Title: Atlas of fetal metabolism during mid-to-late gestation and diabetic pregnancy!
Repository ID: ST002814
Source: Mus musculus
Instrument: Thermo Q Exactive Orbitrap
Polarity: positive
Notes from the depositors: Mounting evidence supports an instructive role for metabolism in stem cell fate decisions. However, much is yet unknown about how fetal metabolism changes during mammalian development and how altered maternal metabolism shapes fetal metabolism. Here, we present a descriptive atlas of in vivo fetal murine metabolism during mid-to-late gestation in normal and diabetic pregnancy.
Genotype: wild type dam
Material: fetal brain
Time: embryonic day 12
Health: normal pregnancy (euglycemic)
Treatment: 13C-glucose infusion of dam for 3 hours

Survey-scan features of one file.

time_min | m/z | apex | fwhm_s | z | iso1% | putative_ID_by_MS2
10.81 | 215.015 | 7.3e5 | 23 | 1 | 26 |
10.97 | 189.159 | 1.6e6 | 24 | 1 | 9 | C9H21N2O2+
10.97 | 483.990 | 5.8e5 | 24 | 1 | 13 |
11.03 | 306.092 | 4.7e5 | 17 | 1 | 11 | C10H16N3O8+
11.09 | 191.138 | 4.7e5 | 24 | 1 | 8 |
11.20 | 133.097 | 3.8e6 | 28 | 1 | 8 |
11.20 | 116.071 | 9.2e5 | 28 | 1 | 7 | C5H9NO2 [M+H]+
11.20 | 115.087 | 3.2e5 | 28 | 1 | 7 |
11.61 | 189.134 | 5.5e5 | 28 | 1 | 7 | Targinine, C7H16N4O2 [M+H]+
11.67 | 523.996 | 2.9e5 | 28 | 1 | 19 |
11.73 | 161.128 | 2.2e6 | 24 | 1 | 7 | N-Methyllysine, C7H16N2O2 [M+H]+
12.36 | 169.094 | 9.0e5 | 20 | - | - |
12.36 | 282.278 | 6.5e5 | 17 | 1 | 17 |
12.42 | 147.112 | 2.6e7 | 26 | 1 | 7 |
12.42 | 358.199 | 2.2e6 | 26 | 1 | 13 |
12.42 | 130.086 | 1.5e6 | 26 | 1 | 8 | C6H12NO2+
12.42 | 293.217 | 4.9e5 | 17 | 1 | 13 |
12.53 | 468.181 | 2.2e6 | 16 | 1 | 21 |
12.58 | 322.076 | 7.5e6 | 20 | 1 | 14 | C11H16NO10+
12.58 | 344.057 | 1.4e6 | 23 | 1 | 14 | C11H15NNaO10+
12.58 | 665.126 | 5.3e5 | 16 | 1 | 26 |
12.58 | 555.145 | 2.9e5 | 20 | 1 | 22 |
12.58 | 304.065 | 2.7e5 | 20 | 1 | 13 |
12.63 | 246.180 | 8.8e5 | 23 | 1 | 11 | C11H24N3O3+
12.96 | 386.205 | 2.9e5 | 30 | 1 | 17 |
13.02 | 175.118 | 2.6e7 | 30 | 1 | 8 |
13.02 | 176.116 | 3.5e5 | 33 | 1 | 5 |
13.02 | 197.100 | 3.5e5 | 23 | 1 | 8 | C6H14N4NaO2+
13.58 | 189.134 | 4.8e6 | 24 | 1 | 7 | Homoarginine, C7H16N4O2 [M+H]+
13.70 | 104.071 | 5.8e5 | 278 | - | - |
13.93 | 257.932 | 2.9e5 | 25 | - | - |
18.27 | 168.945 | 3.2e6 | 14 | 1 | 1 |
18.27 | 234.076 | 5.9e5 | 468 | - | - |
18.38 | 128.953 | 7.1e6 | 21 | 1 | 1 |
18.38 | 234.917 | 1.3e6 | 24 | 1 | 2 |
18.38 | 296.917 | 7.7e5 | 24 | 1 | 3 |
18.38 | 274.909 | 6.3e5 | 24 | 1 | 2 |
18.38 | 318.899 | 4.9e5 | 31 | 1 | 4 |
18.38 | 106.972 | 4.4e5 | 27 | - | - |
18.38 | 274.935 | 4.4e5 | 21 | 1 | 4 |
18.38 | 380.899 | 3.0e5 | 31 | 1 | 6 |
18.61 | 184.919 | 6.9e5 | 20 | - | - |
18.67 | 144.927 | 2.9e6 | 30 | 1 | 1 |
18.72 | 94.930 | 9.2e5 | 10 | - | - |
18.78 | 78.956 | 7.9e5 | 37 | - | - |
18.78 | 200.893 | 6.4e5 | 30 | - | - |
18.89 | 160.901 | 5.2e6 | 30 | 1 | 1 |
18.89 | 282.838 | 3.0e5 | 27 | - | - |
18.95 | 176.875 | 6.8e6 | 24 | 1 | 1 |
18.95 | 94.930 | 3.3e6 | 24 | - | - |
18.95 | 250.050 | 1.8e6 | 72 | 1 | 7 | C7H17KNO4S+
18.95 | 216.867 | 8.4e5 | 27 | 1 | 1 |
18.95 | 138.919 | 8.1e5 | 27 | - | - |
18.95 | 276.830 | 5.8e5 | 24 | 1 | 3 |
18.95 | 96.928 | 5.1e5 | 31 | - | - |
18.95 | 260.857 | 4.5e5 | 24 | 1 | 2 |
18.95 | 298.812 | 4.3e5 | 24 | 1 | 2 |
18.95 | 338.831 | 3.4e5 | 24 | 1 | 4 |
18.95 | 232.841 | 3.3e5 | 24 | - | - |
18.95 | 360.812 | 2.5e5 | 27 | 1 | 4 |
22.82 | 212.094 | 1.1e7 | 218 | 1 | 7 | C7H18NO4S+
22.87 | 276.195 | 4.8e5 | 23 | 1 | 17 | C17H26NO2+
22.87 | 279.158 | 2.8e5 | 23 | 1 | 16 |
22.92 | 228.195 | 6.6e5 | 23 | 1 | 13 | C13H26NO2+
23.15 | 202.179 | 5.8e5 | 41 | 1 | 12 | 4-Hydroxy-1-(2-hydroxyethyl)-2,2,6,6-tetramethylpiperidine, C11H23NO2 [M+H]+
23.15 | 274.273 | 3.6e5 | 17 | 1 | 16 |
25.89 | 171.148 | 3.0e5 | 160 | - | - |
